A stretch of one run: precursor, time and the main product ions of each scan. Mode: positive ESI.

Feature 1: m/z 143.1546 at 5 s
Major:
79.0180, 88.0232
Minor:
56.9652, 70.0129

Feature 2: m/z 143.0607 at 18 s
Major:
79.0180, 88.0232
Minor:
56.9653, 70.0129

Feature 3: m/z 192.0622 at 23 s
Major:
128.0196
Minor:
100.0244, 105.0035, 110.0089, 129.0201, 146.0302, 151.0355

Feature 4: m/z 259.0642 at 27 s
Major:
80.9480, 82.9450, 191.0771
Minor:
90.9767, 159.0504, 164.0292, 192.0806, 200.0418, 214.0064, 219.0830

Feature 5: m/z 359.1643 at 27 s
Major:
80.9480, 82.9450, 191.0772, 214.0067
Minor:
140.9041, 192.0806, 198.8628, 200.8599, 207.0510, 258.8181, 359.1636

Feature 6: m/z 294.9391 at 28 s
Major:
80.9480
Minor:
138.9070, 177.0250, 180.0036, 191.0771, 196.8657

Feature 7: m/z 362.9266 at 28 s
Major:
80.9481, 164.0295, 191.0771
Minor:
62.9822, 120.0035, 206.8941

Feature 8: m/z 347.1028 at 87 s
Major:
265.0494, 283.0602, 301.0709
Minor:
86.0965, 201.1239, 266.0520, 284.0637, 302.0740, 306.0759, 324.0873

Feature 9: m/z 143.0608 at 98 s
Major:
79.0181, 88.0232
Minor:
56.9653, 70.0129, 102.0340

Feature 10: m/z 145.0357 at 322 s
Major:
64.0162, 81.0145
Minor:
60.9581, 72.0094, 90.0197, 104.0305, 113.0359, 121.9665, 122.0196, 145.0358

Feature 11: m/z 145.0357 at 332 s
Major:
64.0162, 81.0145
Minor:
60.9581, 90.0197, 104.0305, 113.0359, 121.9665, 122.0196, 145.0357

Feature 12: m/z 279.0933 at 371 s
Major:
279.0936
Minor:
92.0580, 129.8647, 147.0820, 147.9812, 168.1545, 197.1599, 219.0572

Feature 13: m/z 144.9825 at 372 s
Major:
64.0162, 121.9665, 144.9826
Minor:
62.9295, 100.1122, 103.9557

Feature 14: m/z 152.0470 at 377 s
Major:
110.0203, 111.0204, 112.0181
Minor:
87.0041, 88.0043, 99.0141, 113.9639, 115.9644, 120.0258

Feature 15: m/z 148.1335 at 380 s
Major:
109.0226, 148.1335
Minor:
67.0294, 86.0068, 108.0809, 111.9688

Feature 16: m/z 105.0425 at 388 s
Major:
60.0812, 64.0162
Minor:
58.0656, 61.0846

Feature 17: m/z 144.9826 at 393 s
Major:
64.0162, 121.9666, 144.9826
Minor:
62.9295, 87.0442, 103.9557, 123.9648

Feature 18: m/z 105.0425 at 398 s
Major:
60.0813, 64.0162
Minor:
58.0656, 61.0846

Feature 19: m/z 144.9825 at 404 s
Major:
64.0162, 121.9664, 144.9825
Minor:
62.9295, 87.0441, 103.9556

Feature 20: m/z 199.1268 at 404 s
Major:
169.0793, 181.1158
Minor:
182.1190, 199.1267

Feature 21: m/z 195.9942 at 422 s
Major:
113.9639, 154.9904
Minor:
72.9374, 131.9746, 155.9941, 156.9907

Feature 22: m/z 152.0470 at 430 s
Major:
110.0203, 111.0203, 112.0180
Minor:
87.0041, 88.0043, 99.0139, 113.9638, 115.9643

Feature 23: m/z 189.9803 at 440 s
Major:
121.9665, 139.9826, 144.9825, 150.0145, 167.9776, 173.0306
Minor:
105.9633, 116.9664, 122.0195, 132.0041, 145.0352, 154.9691, 158.1138, 163.0462

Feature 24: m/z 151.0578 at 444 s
Major:
110.0202, 111.0203, 113.9639
Minor:
87.0041, 99.0139, 131.9746

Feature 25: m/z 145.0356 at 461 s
Major:
64.0161, 81.0144, 90.0196, 122.0195
Minor:
60.9581, 72.0092, 99.0250, 100.0758, 104.0304, 113.0357, 121.9665, 140.9516, 145.0354

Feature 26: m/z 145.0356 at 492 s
Major:
64.0162, 81.0145, 90.0197, 122.0195
Minor:
60.9581, 72.0092, 79.0181, 80.0161, 82.0051, 91.0103, 91.0275, 99.0249, 121.9666, 140.9518

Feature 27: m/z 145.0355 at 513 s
Major:
64.0162, 81.0145, 90.0196, 122.0195
Minor:
60.9581, 72.0094, 80.0160, 89.0212, 91.0103, 100.0758, 104.0304, 114.0265, 118.0653, 121.9663

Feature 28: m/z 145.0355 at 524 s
Major:
64.0162, 81.0145, 90.0196, 122.0195
Minor:
60.9581, 72.0093, 80.0160, 88.0231, 91.0104, 99.0249, 100.0758, 118.0655, 121.9665, 140.9517

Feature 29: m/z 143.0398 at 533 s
Major:
79.0180, 88.0232
Minor:
56.9653, 70.0129, 102.0339

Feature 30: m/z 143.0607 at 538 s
Major:
79.0180, 88.0232
Minor:
56.9652, 70.0129, 102.0339

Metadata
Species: Staphylococcus aureus
MS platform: Q Exactive
Preparation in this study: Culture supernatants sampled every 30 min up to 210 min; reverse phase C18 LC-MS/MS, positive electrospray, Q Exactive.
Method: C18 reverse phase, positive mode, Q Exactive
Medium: cation-adjusted Mueller-Hinton broth
Time: 060 min
Material: culture supernatant
Title: U01 ReDU-MS2 Staphylococcus Aureus USA300 Orbitrap Tandem MS
Tags: RPMI, CA-MHB, Exo-metabolomics
Accession: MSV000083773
